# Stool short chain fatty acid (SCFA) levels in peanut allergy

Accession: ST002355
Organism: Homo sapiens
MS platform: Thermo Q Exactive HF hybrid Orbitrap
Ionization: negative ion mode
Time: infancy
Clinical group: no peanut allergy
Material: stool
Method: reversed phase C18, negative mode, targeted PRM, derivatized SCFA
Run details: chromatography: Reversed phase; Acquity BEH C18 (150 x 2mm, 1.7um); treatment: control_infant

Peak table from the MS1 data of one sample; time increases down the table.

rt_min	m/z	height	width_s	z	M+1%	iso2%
6.72	342.825	3.9e3	8	-	-	-
6.73	243.123	7.5e3	21	-	-	-
6.73	180.923	5.9e3	11	-	-	-
6.73	227.038	4.1e3	14	-	-	-
6.73	155.930	4.0e3	11	-	-	-
6.73	222.983	3.7e3	15	-	-	-
6.73	478.149	1.8e4	2	-	-	-
6.73	331.089	1.2e4	2	-	-	-
6.73	167.836	1.0e4	59	-	-	-
6.73	166.926	7.4e3	8	-	-	-
6.73	376.904	6.7e3	63	-	-	-
6.74	304.070	1.8e4	2	-	-	-
6.74	178.061	1.1e4	3	-	-	-
6.74	238.047	7.7e3	4	-	-	-
6.74	364.156	7.6e3	2	-	-	-
6.74	187.941	7.5e3	66	-	-	-
6.74	427.152	4.4e3	2	-	-	-
6.74	240.903	4.0e3	16	-	-	-
6.74	306.068	5.1e3	2	-	-	-
6.75	354.896	4.8e3	5	-	-	-
6.75	249.032	9.4e3	3	-	-	-
6.75	319.887	4.9e3	2	-	-	-
6.75	314.874	4.7e3	8	-	-	-
6.76	442.129	3.7e3	2	-	-	-
6.77	364.199	6.8e3	3	-	-	-
6.77	292.130	1.7e4	4	-	-	-
6.77	235.990	9.3e3	7	-	-	-
6.77	154.014	8.1e3	4	-	-	-
6.77	174.996	7.8e3	9	-	-	-
6.77	181.015	6.0e3	10	-	-	-
6.77	209.079	2.5e4	3	-	-	-
6.77	277.067	6.0e3	4	-	-	-
6.77	406.123	5.9e3	3	-	-	-
6.77	264.063	4.7e3	2	-	-	-
6.77	385.874	4.1e3	9	-	-	-
6.77	218.934	3.8e3	5	-	-	-
6.78	163.896	7.1e3	47	-	-	-
6.78	159.868	3.8e3	5	-	-	-
6.78	171.831	3.7e3	6	-	-	-
6.78	396.121	1.3e4	5	-	-	-
6.79	319.105	1.7e4	3	-	-	-
6.79	222.899	6.2e3	63	-	-	-
6.79	174.914	7.4e3	13	-	-	-
6.79	323.909	6.3e3	64	-	-	-
6.79	249.032	5.9e3	4	-	-	-
6.79	304.917	5.6e3	7	-	-	-
6.79	345.124	4.7e3	4	-	-	-
6.79	208.960	4.7e3	22	-	-	-
6.79	393.849	4.2e3	7	-	-	-
6.79	209.833	3.9e3	6	-	-	-
6.79	350.116	3.9e3	3	-	-	-
6.80	169.833	8.7e3	36	-	-	-
6.80	287.912	4.0e3	5	-	-	-
6.80	216.013	4.5e3	3	-	-	-
6.81	487.170	4.1e3	2	-	-	-
6.81	164.928	5.1e3	3	-	-	-
6.81	301.934	3.9e3	9	-	-	-
6.82	350.951	1.1e4	4	-	-	-
6.82	360.139	7.0e3	2	-	-	-
6.83	318.105	3.9e3	4	-	-	-
6.83	315.058	1.1e4	3	-	-	-
6.83	442.894	1.0e4	66	-	-	-
6.83	236.087	7.9e3	3	-	-	-
6.83	157.871	6.7e3	3	-	-	-
6.84	348.953	1.8e4	4	-	-	-
6.84	350.080	6.2e3	3	-	-	-
6.84	268.907	4.3e3	3	-	-	-
6.84	165.030	1.2e4	3	-	-	-
6.84	180.813	4.8e3	3	-	-	-
6.84	279.023	4.7e3	2	-	-	-
6.84	290.036	4.3e3	3	-	-	-
6.84	259.119	4.0e3	1	-	-	-
6.84	211.908	3.8e3	3	-	-	-
6.85	261.851	1.5e4	69	-	-	-
6.85	189.920	5.2e3	18	-	-	-
6.85	343.893	5.1e3	61	-	-	-
6.85	359.852	4.0e3	3	-	-	-
6.85	192.890	3.7e3	3	-	-	-
6.85	302.948	5.8e3	2	-	-	-
6.85	364.878	5.4e3	4	-	-	-
6.85	274.045	4.3e3	2	-	-	-
6.86	288.039	1.1e4	4	-	-	-
6.86	314.851	5.5e3	3	-	-	-
6.86	180.812	4.9e3	10	-	-	-
6.86	169.050	4.8e3	14	-	-	-
6.86	160.982	4.0e3	4	-	-	-
6.87	311.169	1.0e4	12	-	-	-
6.87	250.145	8.6e3	66	-	-	-
6.87	385.939	6.6e3	13	-	-	-
6.87	291.874	5.7e3	6	-	-	-
6.87	318.875	5.4e3	39	-	-	-
6.87	433.837	4.9e3	21	-	-	-
6.87	325.184	8.2e3	21	-	-	-
6.87	324.084	8.2e3	2	-	-	-
6.87	309.856	7.8e3	65	-	-	-
6.87	151.039	5.7e3	65	-	-	-
6.87	180.923	5.6e3	5	-	-	-
6.87	171.102	4.4e3	17	-	-	-
6.88	339.966	8.6e3	1	-	-	-
6.88	244.985	8.0e3	1	-	-	-
6.88	156.066	7.4e3	11	-	-	-
6.88	322.914	1.2e4	2	-	-	-
6.88	227.981	8.9e3	2	-	-	-
6.88	320.891	8.7e3	54	-	-	-
6.88	162.981	7.9e3	1	-	-	-
6.88	327.921	7.9e3	67	-	-	-
6.88	166.926	6.9e3	2	-	-	-
6.89	380.056	1.3e4	3	-	-	-
6.89	368.890	1.3e4	68	-	-	-
6.89	297.153	1.0e4	4	-	-	-
6.89	157.871	8.3e3	3	-	-	-
6.89	182.921	7.1e3	4	-	-	-
6.90	483.134	1.9e4	3	-	-	-
6.90	424.019	1.3e4	5	-	-	-
6.90	176.951	8.3e3	2	-	-	-
6.91	241.054	2.5e4	24	-	-	-
6.91	337.969	1.9e4	5	-	-	-
6.91	383.017	1.7e4	5	-	-	-
6.91	344.170	1.1e4	2	-	-	-
6.91	323.030	2.3e4	4	-	-	-
6.91	258.103	2.1e4	4	-	-	-
6.91	301.120	2.0e4	4	-	-	-
6.91	198.922	1.7e4	69	-	-	-
6.91	490.128	1.2e4	3	-	-	-
6.91	210.875	1.2e4	4	-	-	-
6.92	197.109	2.5e4	5	-	-	-
6.92	289.120	2.2e4	4	-	-	-
6.92	415.985	2.0e4	5	-	-	-
6.92	345.183	2.0e4	3	-	-	-
6.92	278.032	1.9e4	4	-	-	-
6.92	314.998	1.8e4	4	-	-	-
6.92	349.079	1.4e4	2	-	-	-
6.92	288.937	1.2e4	2	-	-	-
6.92	401.925	1.2e4	9	-	-	-
6.92	349.995	1.1e4	4	-	-	-
6.92	186.929	2.4e4	68	-	-	-
6.92	232.931	2.1e4	5	-	-	-
6.92	174.886	1.9e4	6	-	-	-
6.92	317.951	1.9e4	4	-	-	-
6.92	272.899	1.7e4	100	-	-	-
6.92	296.089	1.7e4	4	-	-	-
6.92	305.000	1.6e4	5	-	-	-
6.92	394.891	1.6e4	7	-	-	-
6.92	325.901	1.5e4	136	-	-	-
6.92	484.123	1.0e4	5	-	-	-
6.93	169.091	2.2e4	3	-	-	-
6.93	356.031	2.2e4	3	-	-	-
6.93	480.127	2.2e4	4	-	-	-
6.93	275.094	2.1e4	5	-	-	-
6.93	372.902	1.3e4	19	-	-	-
6.93	176.922	1.2e4	2	-	-	-
6.93	312.006	1.2e4	5	-	-	-
6.93	354.032	1.1e4	3	-	-	-
6.93	153.052	2.6e4	4	-	-	-
6.93	356.074	2.0e4	2	-	-	-
6.93	312.996	1.3e4	6	-	-	-
6.94	458.161	2.2e4	3	-	-	-
6.94	314.992	1.2e4	4	-	-	-
6.94	210.073	1.2e4	4	-	-	-
6.95	224.999	1.4e4	65	-	-	-
6.95	334.911	1.4e4	2	-	-	-
6.95	235.989	1.1e4	5	-	-	-
6.95	152.045	1.1e4	4	-	-	-
6.95	157.871	1.0e4	4	-	-	-
6.95	427.858	8.6e3	4	-	-	-
6.95	306.050	1.9e4	3	-	-	-
6.95	440.113	1.6e4	2	-	-	-
6.95	323.063	1.2e4	3	-	-	-
6.96	305.971	2.0e4	4	-	-	-
6.96	306.040	1.4e4	3	-	-	-
6.96	196.946	1.5e4	8	-	-	-
6.96	218.321	1.4e4	1	-	-	-
6.96	257.919	1.1e4	8	-	-	-
6.96	326.008	9.4e3	2	-	-	-
6.96	200.933	9.1e3	57	-	-	-
6.96	424.818	8.8e3	8	-	-	-
6.96	235.863	8.1e3	2	-	-	-
6.96	211.097	7.9e3	8	-	-	-
6.96	292.909	7.2e3	10	-	-	-
6.96	159.981	7.0e3	11	-	-	-
6.97	307.969	1.7e4	3	-	-	-
6.97	182.976	1.1e4	66	-	-	-
6.97	160.892	1.1e4	3	-	-	-
6.97	488.970	1.0e4	2	-	-	-
6.97	433.871	1.0e4	41	-	-	-
6.97	342.966	8.6e3	2	-	-	-
6.97	214.878	7.9e3	2	-	-	-
6.97	489.871	7.8e3	2	-	-	-
6.97	165.066	1.3e4	3	-	-	-
6.97	298.104	1.3e4	2	-	-	-
6.97	329.143	1.3e4	1	-	-	-
6.97	309.870	9.9e3	25	-	-	-
6.97	181.015	6.7e3	4	-	-	-
6.98	308.959	1.6e4	3	-	-	-
6.98	203.218	8.5e3	2	-	-	-
6.98	198.530	8.4e3	2	-	-	-
6.98	236.758	7.3e3	2	-	-	-
6.98	193.050	5.2e3	18	-	-	-
6.98	198.922	1.5e4	67	-	-	-
6.98	417.153	1.4e4	3	-	-	-
6.98	248.900	9.5e3	4	-	-	-
6.98	316.000	8.6e3	2	-	-	-
6.98	297.080	7.5e3	12	-	-	-
6.98	176.922	6.8e3	65	-	-	-
6.98	234.052	5.0e3	3	-	-	-
6.98	322.904	8.3e3	65	-	-	-
6.98	156.924	8.2e3	6	-	-	-
6.98	221.902	7.9e3	1	-	-	-
6.98	185.042	7.3e3	2	-	-	-
6.98	230.900	6.3e3	14	-	-	-
6.98	283.947	6.3e3	64	-	-	-
6.98	248.887	4.9e3	19	-	-	-
6.99	282.954	1.1e4	45	-	-	-
6.99	216.937	8.4e3	65	-	-	-
6.99	316.906	8.0e3	4	-	-	-
6.99	429.859	7.6e3	9	-	-	-
6.99	323.900	7.4e3	7	-	-	-
6.99	385.939	6.6e3	17	-	-	-
6.99	342.947	5.3e3	24	-	-	-
6.99	430.928	5.2e3	22	-	-	-
6.99	155.930	4.3e3	5	-	-	-
6.99	218.934	3.7e3	7	-	-	-
6.99	229.874	9.8e3	47	-	-	-
6.99	172.097	8.5e3	37	-	-	-
6.99	188.100	6.0e3	10	-	-	-
6.99	273.923	5.2e3	21	-	-	-
6.99	172.929	4.5e3	25	-	-	-
6.99	224.913	4.2e3	4	-	-	-
7.00	265.890	1.1e4	66	-	-	-
7.00	387.114	5.4e3	6	-	-	-
7.00	257.103	5.3e3	44	-	-	-
7.00	266.910	7.1e3	65	-	-	-
7.00	287.912	5.6e3	3	-	-	-
7.00	186.001	4.7e3	4	-	-	-
7.00	166.942	4.5e3	6	-	-	-
7.00	492.805	4.2e3	2	-	-	-
7.00	231.123	3.7e3	3	-	-	-
7.01	387.875	5.6e3	59	-	-	-
7.01	377.844	3.9e3	1	-	-	-
7.01	224.921	9.1e3	64	-	-	-
7.01	316.094	7.7e3	3	-	-	-
7.01	417.925	5.9e3	6	-	-	-
7.01	324.859	5.6e3	62	-	-	-
7.01	285.080	5.0e3	13	-	-	-
7.01	325.906	4.1e3	3	-	-	-
7.01	274.960	4.1e3	4	-	-	-
7.01	319.888	4.0e3	10	-	-	-
7.01	271.119	3.9e3	2	-	-	-
7.01	159.886	3.7e3	14	-	-	-
7.02	241.882	2.0e4	67	-	-	-
7.02	351.901	5.5e3	43	-	-	-
7.02	191.930	3.8e3	4	-	-	-
7.02	157.871	7.9e3	4	-	-	-
7.02	324.942	5.7e3	7	-	-	-
7.02	295.080	5.7e3	29	-	-	-
7.02	284.925	5.1e3	62	-	-	-
7.02	294.985	4.3e3	6	-	-	-
7.03	179.980	3.8e3	4	-	-	-
7.03	286.970	3.7e3	12	-	-	-
7.03	278.114	2.6e4	3	1	16	-
7.03	213.055	2.1e4	3	1	18	-
7.03	235.861	9.7e3	5	-	-	-
7.03	392.107	8.1e3	3	-	-	-
7.03	324.120	5.3e3	2	-	-	-
7.03	207.877	4.8e3	34	-	-	-
7.04	309.879	9.6e3	64	-	-	-
7.04	156.894	7.8e3	22	-	-	-
7.04	237.897	5.3e3	62	-	-	-
7.04	389.891	5.0e3	16	-	-	-
7.04	375.844	4.2e3	25	-	-	-
7.04	168.980	4.3e3	5	-	-	-
7.05	163.039	3.8e3	11	-	-	-
7.05	307.890	1.3e4	66	-	-	-
7.05	388.891	5.9e3	63	-	-	-
7.05	180.923	5.0e3	16	-	-	-
7.05	390.892	4.0e3	5	-	-	-
7.05	157.086	4.0e3	2	-	-	-
7.06	166.926	8.7e3	7	-	-	-
7.06	169.050	4.7e3	2	-	-	-
7.06	226.900	4.1e3	12	-	-	-
7.06	340.886	4.1e3	6	-	-	-
7.06	273.918	1.0e4	66	-	-	-
7.06	240.911	9.1e3	52	-	-	-
7.06	174.996	7.2e3	3	-	-	-
7.06	157.871	6.1e3	4	-	-	-
7.06	213.160	6.0e3	6	-	-	-
7.06	181.015	5.5e3	3	-	-	-
7.06	187.934	4.7e3	15	-	-	-
7.06	390.901	4.2e3	35	-	-	-
7.06	261.892	3.8e3	5	-	-	-
7.07	235.990	9.7e3	4	-	-	-
7.07	199.939	5.1e3	11	-	-	-
7.07	174.001	5.0e3	62	-	-	-
7.07	469.913	4.6e3	21	-	-	-
7.07	158.892	4.5e3	18	-	-	-
7.07	248.909	4.3e3	48	-	-	-
7.07	268.907	3.9e3	3	-	-	-
7.07	341.089	9.2e3	3	-	-	-
7.07	410.137	4.3e3	4	-	-	-
7.07	259.119	3.8e3	17	-	-	-
7.08	442.148	1.4e4	3	1	22	-
7.08	207.836	1.0e4	62	-	-	-
7.08	191.931	3.9e3	8	-	-	-
7.09	229.108	1.6e4	22	-	-	-
7.09	296.144	1.2e4	4	-	-	-
7.09	301.934	3.9e3	19	-	-	-
7.09	285.927	3.8e3	6	-	-	-
7.09	235.861	9.5e3	3	-	-	-
7.10	226.918	1.1e4	50	-	-	-
7.10	267.909	1.1e4	64	-	-	-
7.10	316.094	5.8e3	3	-	-	-
7.10	362.099	4.1e3	3	-	-	-
7.10	269.103	4.0e3	4	-	-	-
7.11	369.861	4.5e3	60	-	-	-
7.11	288.044	4.7e3	2	-	-	-
7.12	287.044	2.5e4	3	-	-	-
7.12	241.039	1.3e4	3	-	-	-
7.12	223.028	9.4e3	3	-	-	-
7.12	325.906	4.5e3	10	-	-	-
7.12	235.990	8.9e3	4	-	-	-
7.12	355.893	3.8e3	13	-	-	-
7.13	181.015	5.3e3	4	-	-	-
7.13	189.016	4.6e3	6	-	-	-
7.13	183.912	4.3e3	18	-	-	-
7.13	174.996	7.0e3	4	-	-	-
7.13	231.871	4.1e3	2	-	-	-
7.13	271.119	4.2e3	10	-	-	-
7.14	354.896	3.9e3	13	-	-	-
7.14	193.926	3.8e3	16	-	-	-
7.14	255.881	3.7e3	3	-	-	-
7.14	160.982	4.1e3	4	-	-	-
7.14	268.907	3.8e3	4	-	-	-
7.15	282.109	5.0e3	2	-	-	-
7.15	402.246	4.7e3	2	-	-	-
7.16	393.849	4.9e3	15	-	-	-
7.16	244.948	4.8e3	21	-	-	-
7.16	156.915	4.5e3	17	-	-	-
7.16	173.117	3.7e3	13	-	-	-
7.17	316.887	4.0e3	9	-	-	-
7.17	362.147	5.2e3	4	-	-	-
7.18	235.992	8.1e3	3	-	-	-
7.18	215.092	4.0e3	23	-	-	-
7.20	278.921	4.6e3	23	-	-	-
7.21	180.041	2.5e4	3	-	-	-
7.21	159.893	7.0e3	54	-	-	-
7.21	352.076	5.0e3	3	-	-	-
7.21	154.932	4.3e3	15	-	-	-
7.21	341.089	2.6e4	3	1	19	-
7.22	174.996	6.7e3	6	-	-	-
7.22	181.015	5.2e3	6	-	-	-
7.22	191.931	3.7e3	4	-	-	-
7.23	199.939	4.1e3	6	-	-	-
7.23	276.922	3.9e3	9	-	-	-
7.23	164.895	5.1e3	52	-	-	-
7.24	322.887	7.5e3	64	-	-	-
7.24	219.950	4.0e3	20	-	-	-
7.25	378.215	6.8e3	2	-	-	-
7.25	295.882	4.2e3	9	-	-	-
7.25	205.839	1.1e4	62	-	-	-
7.25	209.833	4.1e3	28	-	-	-
7.25	343.893	4.0e3	11	-	-	-
7.26	287.612	5.8e3	14	-	-	-
7.26	217.865	9.9e3	63	-	-	-
7.26	265.851	7.5e3	22	-	-	-
7.27	341.143	4.0e3	5	-	-	-
7.27	222.899	5.4e3	64	-	-	-
7.27	237.907	4.3e3	26	-	-	-
7.27	166.942	3.8e3	11	-	-	-
7.28	296.144	5.5e3	2	-	-	-
7.28	267.887	4.4e3	49	-	-	-
7.28	286.970	3.9e3	3	-	-	-
7.28	319.888	3.8e3	16	-	-	-
7.28	387.115	3.9e3	12	-	-	-
7.28	257.908	3.8e3	3	-	-	-
7.28	174.996	7.0e3	6	-	-	-
7.29	151.039	1.4e4	4	-	-	-
7.30	222.906	3.9e3	15	-	-	-
7.30	214.144	9.0e3	4	-	-	-
7.30	216.013	3.9e3	2	-	-	-
7.31	157.871	8.4e3	12	-	-	-
7.31	390.892	3.7e3	2	-	-	-
7.31	299.096	9.9e3	25	-	-	-
7.31	182.064	9.7e3	3	-	-	-
7.31	235.989	9.5e3	2	-	-	-
7.31	402.053	8.9e3	3	-	-	-
7.31	201.932	8.1e3	52	-	-	-
7.31	382.076	6.4e3	4	-	-	-
7.31	173.117	5.3e3	13	-	-	-
7.31	181.016	5.0e3	6	-	-	-
7.31	377.867	4.5e3	31	-	-	-
7.32	411.001	1.6e4	3	-	-	-
7.32	234.761	1.5e4	6	-	-	-
7.32	366.964	1.4e4	5	-	-	-
7.32	356.831	9.7e3	38	-	-	-
7.32	364.046	9.3e3	3	-	-	-
7.32	356.110	4.5e3	2	-	-	-
7.32	365.183	4.2e3	3	-	-	-
7.32	391.897	4.1e3	13	-	-	-
7.32	311.833	4.1e3	19	-	-	-
7.32	252.099	7.9e3	3	-	-	-
